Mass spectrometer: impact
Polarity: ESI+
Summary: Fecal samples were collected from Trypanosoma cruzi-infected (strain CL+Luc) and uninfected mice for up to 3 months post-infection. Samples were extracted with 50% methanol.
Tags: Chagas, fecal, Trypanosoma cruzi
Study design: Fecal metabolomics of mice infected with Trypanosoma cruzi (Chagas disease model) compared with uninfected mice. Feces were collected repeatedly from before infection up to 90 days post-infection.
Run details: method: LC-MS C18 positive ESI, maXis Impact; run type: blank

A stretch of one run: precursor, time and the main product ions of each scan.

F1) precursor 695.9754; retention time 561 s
- high, > 25 %: 87.049 117.095 175.135
- mid, 5–25 %: 99.086 145.091 203.129 261.172 319.214 380.243 409.266 447.292 498.315 505.324 582.722 612.417 649.419 675.446 675.946

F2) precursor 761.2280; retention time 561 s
- high, > 25 %: 409.272 438.291 447.294 467.313 496.332 505.336 525.352 525.855 757.521 758.026 758.524
- mid, 5–25 %: 117.095 175.137 380.247 438.792 621.424 679.462 737.506

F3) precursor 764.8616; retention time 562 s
- high, > 25 %: 117.095 438.292 764.862
- mid, 5–25 %: 175.137 186.130 380.246 389.252 409.270 409.773 447.295 467.309 467.808 496.330 496.834 525.356 554.372 679.463 737.502

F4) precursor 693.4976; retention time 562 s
- high, > 25 %: 87.049
- mid, 5–25 %: 117.096 175.138 186.125 203.129 341.194 371.238 417.244 525.355 583.395 584.384 591.369 691.460 691.720 691.954 691.996

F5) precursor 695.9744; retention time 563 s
- high, > 25 %: 87.049 117.095 203.132 695.982
- mid, 5–25 %: 81.039 157.126 175.136 233.179 261.172 313.202 341.197 417.243 429.290 467.804 475.291 675.454 675.952 692.470

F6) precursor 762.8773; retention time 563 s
- high, > 25 %: 117.096 157.127 175.137 233.177 371.244 409.268 438.288 447.295 467.307 467.815 496.333 505.336 525.350 554.374 563.372 621.413 679.463 737.498

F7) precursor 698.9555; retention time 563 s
- high, > 25 %: 87.049 698.956
- mid, 5–25 %: 203.133 675.459 675.954 695.975 696.217 696.465 696.725 696.972
- low, ≤ 5 %: 115.076 117.096 145.091 184.077 200.124 261.169 475.289 676.460

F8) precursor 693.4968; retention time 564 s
- high, > 25 %: 87.050 117.096
- mid, 5–25 %: 145.090 157.128 203.131 233.174 261.172 341.201 389.245 409.262 438.289 447.297 467.809 496.315 612.416 673.961 675.451 691.461

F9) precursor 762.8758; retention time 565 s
- high, > 25 %: 117.095 175.136 186.128 380.248 389.251 409.270 438.291 447.291 467.312 467.814 496.331 505.338 554.374 563.377 583.394 621.419 679.456 737.499

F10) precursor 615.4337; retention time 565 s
- high, > 25 %: 87.049 157.126 444.772 611.898

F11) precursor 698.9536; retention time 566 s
- high, > 25 %: 87.050 698.956
- mid, 5–25 %: 117.096 203.131 417.248 675.445 695.967 696.223 696.713
- low, ≤ 5 %: 145.085 184.079 233.175 341.194 475.288 675.971 684.971 695.744 696.453

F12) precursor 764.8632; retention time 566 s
- high, > 25 %: 764.863
- mid, 5–25 %: 117.095 175.137 380.246 389.253 409.270 438.290 447.293 467.311 467.811 496.334 505.338 525.352 525.857 554.371 621.417 679.461 737.504

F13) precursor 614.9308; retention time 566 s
- high, > 25 %: 157.127 184.896 362.829 594.421 594.917 611.389 611.889
- mid, 5–25 %: 87.047 612.396

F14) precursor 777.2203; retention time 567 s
- high, > 25 %: 99.085 117.094 157.127 175.136 460.302 467.310 505.340 621.423 737.499
- mid, 5–25 %: 186.127 233.178 438.792 496.332 547.368 549.357 563.374 679.459 723.482

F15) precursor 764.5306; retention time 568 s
- high, > 25 %: 764.529
- mid, 5–25 %: 117.096 380.249 389.250 409.272 438.289 447.295 467.311 467.813 496.335 505.334 525.356 554.374 563.378 583.395 621.418 679.459 737.500

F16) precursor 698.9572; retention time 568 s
- high, > 25 %: 87.049 698.954
- mid, 5–25 %: 675.441 695.728 695.974 696.224 696.469 696.716 696.969
- low, ≤ 5 %: 117.096 203.130 258.173 261.178 399.236 675.947 676.450 685.450 695.470

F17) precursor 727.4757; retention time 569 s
- high, > 25 %: 87.049 727.474
- mid, 5–25 %: 117.096 203.129
- low, ≤ 5 %: 88.053 115.076 133.090 145.092 175.135 200.123 233.177 313.206 417.244 518.343 525.352 704.984 725.009 725.477

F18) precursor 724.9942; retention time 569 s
- high, > 25 %: 87.049 117.096 203.132 721.736 721.989
- mid, 5–25 %: 108.093 133.091 175.136 319.216 447.293 563.385 685.197 704.485 704.979 710.478 721.485 722.484

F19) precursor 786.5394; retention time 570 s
- high, > 25 %: 786.541
- mid, 5–25 %: 117.095 175.136 186.127 233.176 291.217 389.256 679.457 764.197 764.530 764.859 765.199 783.201 783.532 783.880 784.207 784.540 784.885

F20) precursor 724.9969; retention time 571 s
- high, > 25 %: 87.048
- mid, 5–25 %: 88.053 117.094 145.090 200.125 203.133 233.177 261.174 399.235 417.242 704.473 704.974 705.486 721.492 721.743 721.988 722.241 722.491

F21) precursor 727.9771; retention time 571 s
- high, > 25 %: 727.974
- mid, 5–25 %: 87.050 117.095 203.132 704.464
- low, ≤ 5 %: 81.036 115.078 145.092 175.132 200.123 261.173 399.235 417.249 475.288 533.331 685.239 704.974 725.484

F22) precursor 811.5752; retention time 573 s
- high, > 25 %: 87.049 99.085 108.091 117.095 137.112 157.127 175.138 233.178 424.273 447.287 467.315 482.318 496.327 511.337 593.388 767.510 808.013 808.533

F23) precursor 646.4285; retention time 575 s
- high, > 25 %: 646.427
- mid, 5–25 %: 81.038 99.085 157.126 175.137 467.312 496.332 623.422 623.936
- low, ≤ 5 %: 505.329

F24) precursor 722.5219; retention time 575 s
- high, > 25 %: 87.049 117.096 175.136 720.991
- mid, 5–25 %: 108.090 115.081 145.092 203.133 206.142 215.153 233.179 341.201 487.326 496.337 563.375 591.378 641.448 707.448

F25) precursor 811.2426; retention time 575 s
- high, > 25 %: 117.095 157.124 175.136 176.140 233.180 243.161 244.170 380.243 409.265 447.297 467.308 482.320 496.830 505.340 511.337 511.835 525.354 795.555

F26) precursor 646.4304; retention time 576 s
- high, > 25 %: 646.429
- mid, 5–25 %: 99.086 117.097 157.125 623.425 623.917
- low, ≤ 5 %: 184.900 353.230 496.333 644.105

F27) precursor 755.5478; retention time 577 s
- high, > 25 %: 87.049 115.080 117.096 157.127 175.137 233.179 389.254 409.273 438.289 447.294 467.311 496.331 505.336 563.380 583.393 621.418 679.461 737.503

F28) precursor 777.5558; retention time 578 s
- high, > 25 %: 115.080 117.095 157.108 157.122 175.136 186.126 380.250 409.269 438.290 447.296 467.313 489.324 496.330 525.343 554.375 583.391 679.462 737.506

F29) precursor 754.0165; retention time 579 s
- high, > 25 %: 87.049 117.096 175.137
- mid, 5–25 %: 99.085 108.090 203.131 233.179 380.250 409.271 438.288 447.297 467.811 496.330 505.335 525.355 563.375 621.416 737.498

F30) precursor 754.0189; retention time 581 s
- high, > 25 %: 87.049 117.095 175.137 233.178
- mid, 5–25 %: 99.084 157.126 200.126 203.132 313.201 389.254 438.300 447.294 467.309 505.334 525.352 563.378 621.420 737.500

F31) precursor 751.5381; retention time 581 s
- high, > 25 %: 87.049 108.091 117.094 175.136 203.132
- mid, 5–25 %: 99.085 115.082 157.125 166.134 200.127 233.179 261.177 389.250 447.303 505.332 563.375 679.460 737.501

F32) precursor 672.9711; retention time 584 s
- high, > 25 %: 87.049 99.086 115.080 117.096 157.126 175.136 233.178 438.293 438.794 447.284 496.333 669.433 669.933 670.435 670.942
- mid, 5–25 %: 467.316 489.325 505.337

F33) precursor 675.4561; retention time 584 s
- high, > 25 %: 675.452
- mid, 5–25 %: 99.085 117.096 157.127 175.137 371.248 389.253 409.275 438.287 447.302 467.306 496.332 505.341 525.358 554.377 583.397 673.463 673.711

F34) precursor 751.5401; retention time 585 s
- high, > 25 %: 87.049 115.080 117.095 157.127 175.138 233.178 291.221 389.255 621.421
- mid, 5–25 %: 99.085 108.090 137.113 203.134 447.295 505.333 563.381 679.458 737.502

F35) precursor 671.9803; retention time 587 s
- high, > 25 %: 117.096 157.127 669.433 669.937 670.439
- mid, 5–25 %: 99.086 175.137 233.180 389.259 409.266 438.290 447.292 454.288 467.308 489.323 496.341 583.394 612.417

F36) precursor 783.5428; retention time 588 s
- high, > 25 %: 87.049 175.135 203.131 409.268 496.332 764.529 783.542
- mid, 5–25 %: 99.084 117.095 261.172 409.767 438.289 447.296 467.309 505.334 554.372 679.466 737.509

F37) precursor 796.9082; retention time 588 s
- high, > 25 %: 99.085 117.095 157.126 175.138 373.243 402.259 438.289 460.306 467.310 489.320 491.319 525.355 547.367 563.389 621.420 723.491 793.491 794.509

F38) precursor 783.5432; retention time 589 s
- high, > 25 %: 87.049 117.096 203.130 467.309 783.543
- mid, 5–25 %: 175.137 186.127 233.178 380.247 409.270 438.293 447.293 496.332 505.330 525.351 621.413 764.190 764.527

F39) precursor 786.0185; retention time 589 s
- high, > 25 %: 783.543 783.877 784.210 786.019
- mid, 5–25 %: 87.049 200.124 203.130 438.290 467.317 467.817 764.200 764.534 764.862 783.191
- low, ≤ 5 %: 117.095 233.178 409.772 447.296

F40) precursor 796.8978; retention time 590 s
- high, > 25 %: 117.096 157.124 186.127 233.179 244.170 402.262 431.278 438.289 447.298 460.310 467.313 505.340 547.364 605.407 607.409 665.450 781.523 793.494

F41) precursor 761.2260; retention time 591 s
- high, > 25 %: 117.096 175.137 380.247 389.253 409.270 438.291 438.795 447.293 467.313 467.813 496.333 505.333 525.353 554.373 563.378 621.418 679.462 737.501

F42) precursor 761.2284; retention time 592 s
- high, > 25 %: 117.096 175.135 186.131 380.247 389.252 409.268 438.288 447.294 467.310 467.811 496.333 505.336 525.353 563.377 583.392 621.418 679.460 737.500

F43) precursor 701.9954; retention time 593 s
- high, > 25 %: 99.086 157.127 175.137 698.456 698.955 699.463 699.718 699.976 700.222
- mid, 5–25 %: 117.096 186.133 215.167 226.952 233.178 371.246 525.347 681.468 700.467

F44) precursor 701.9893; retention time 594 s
- high, > 25 %: 157.126 175.137 698.459 698.954 699.224 699.466 699.723 699.969 700.227 700.469
- mid, 5–25 %: 87.049 115.082 117.096 157.106 438.278 447.293 621.420 681.462

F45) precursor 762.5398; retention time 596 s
- high, > 25 %: 117.094 175.136 186.127 380.248 389.253 409.266 438.290 447.295 467.309 496.329 505.337 525.352 563.379 583.389 621.411 679.462 680.464 737.499

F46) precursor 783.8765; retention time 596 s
- high, > 25 %: 783.877
- mid, 5–25 %: 87.049 117.094 175.136 389.255 409.272 438.287 438.791 447.294 467.309 496.330 496.834 505.335 525.352 554.376 621.416 679.467 782.192

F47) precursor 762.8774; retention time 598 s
- high, > 25 %: 99.085 117.095 175.137 186.127 233.179 389.254 409.269 438.290 447.293 467.312 496.333 505.335 525.350 554.375 563.378 621.422 679.463 737.503

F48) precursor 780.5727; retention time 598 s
- high, > 25 %: 99.085 117.095 175.136 233.177 299.064 355.073 356.075 409.267 438.287 447.295 467.313 496.333 496.831 505.334 525.352 525.855 621.422 737.503

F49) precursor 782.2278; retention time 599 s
- high, > 25 %: 87.049 117.095 175.137 186.128 389.254 409.270 438.288 447.294 467.313 496.331 505.336 525.353 554.371 563.378 583.394 621.416 679.463 737.501

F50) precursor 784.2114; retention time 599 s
- high, > 25 %: 438.290 467.313 784.212
- mid, 5–25 %: 87.050 117.095 175.137 380.251 409.269 447.295 467.812 496.337 525.352 554.369 563.375 679.462 737.505 781.188 782.184

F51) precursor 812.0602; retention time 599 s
- high, > 25 %: 87.049
- mid, 5–25 %: 81.037 99.084 115.082 117.094 145.091 157.127 200.127 203.132 233.179 258.168 261.173 447.300 477.303 511.335 621.414 737.509 812.064

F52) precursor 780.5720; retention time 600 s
- high, > 25 %: 117.096 175.138 186.128 355.072 356.072 389.251 409.269 438.292 447.294 467.313 496.331 505.336 525.351 554.374 583.393 621.416 679.460 737.507

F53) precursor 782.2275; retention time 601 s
- high, > 25 %: 87.050 115.080 117.095 175.137 233.179 389.252 409.271 438.291 447.295 467.309 496.333 505.336 525.352 563.376 612.414 621.417 679.456 737.505

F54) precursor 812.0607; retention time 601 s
- high, > 25 %: 81.037 87.049 117.097 145.093 175.136 203.132 233.179 366.236 431.280
- mid, 5–25 %: 99.086 157.124 200.125 215.148 402.262 482.317 496.337 511.337 569.382

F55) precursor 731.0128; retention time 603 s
- high, > 25 %: 99.086 117.096 157.127 727.476 727.979 728.481
- mid, 5–25 %: 87.050 175.137 233.174 429.277 518.337 525.358 550.773 663.476 710.492 710.984 728.758 728.997

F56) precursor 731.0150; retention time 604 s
- high, > 25 %: 157.127 175.137 727.472 727.979 728.494
- mid, 5–25 %: 87.047 115.082 117.096 177.120 215.164 467.309 583.389 710.989 711.228 728.254 728.751 728.977 729.488

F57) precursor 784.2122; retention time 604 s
- high, > 25 %: 467.313 525.353 784.210
- mid, 5–25 %: 87.049 117.097 175.137 380.248 409.268 438.289 447.296 467.813 496.330 496.834 505.338 554.377 621.422 679.463 737.502

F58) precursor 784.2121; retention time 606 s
- high, > 25 %: 467.312 784.213
- mid, 5–25 %: 117.095 175.136 186.128 389.254 409.270 438.292 447.297 496.333 496.837 505.335 525.354 525.855 554.876 583.395 679.461 737.503

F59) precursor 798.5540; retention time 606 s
- high, > 25 %: 798.555
- mid, 5–25 %: 117.095 157.123 175.135 233.179 409.267 431.284 433.277 438.291 460.302 467.312 489.328 496.335 496.837 518.346 525.354 723.492 795.544

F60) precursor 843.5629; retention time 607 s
- high, > 25 %: 843.559
- mid, 5–25 %: 87.050 99.083 115.079 117.096 200.123 203.132 438.287 784.209 795.544 841.072 841.594 841.917
- low, ≤ 5 %: 157.127 389.254 409.276 475.298 496.334
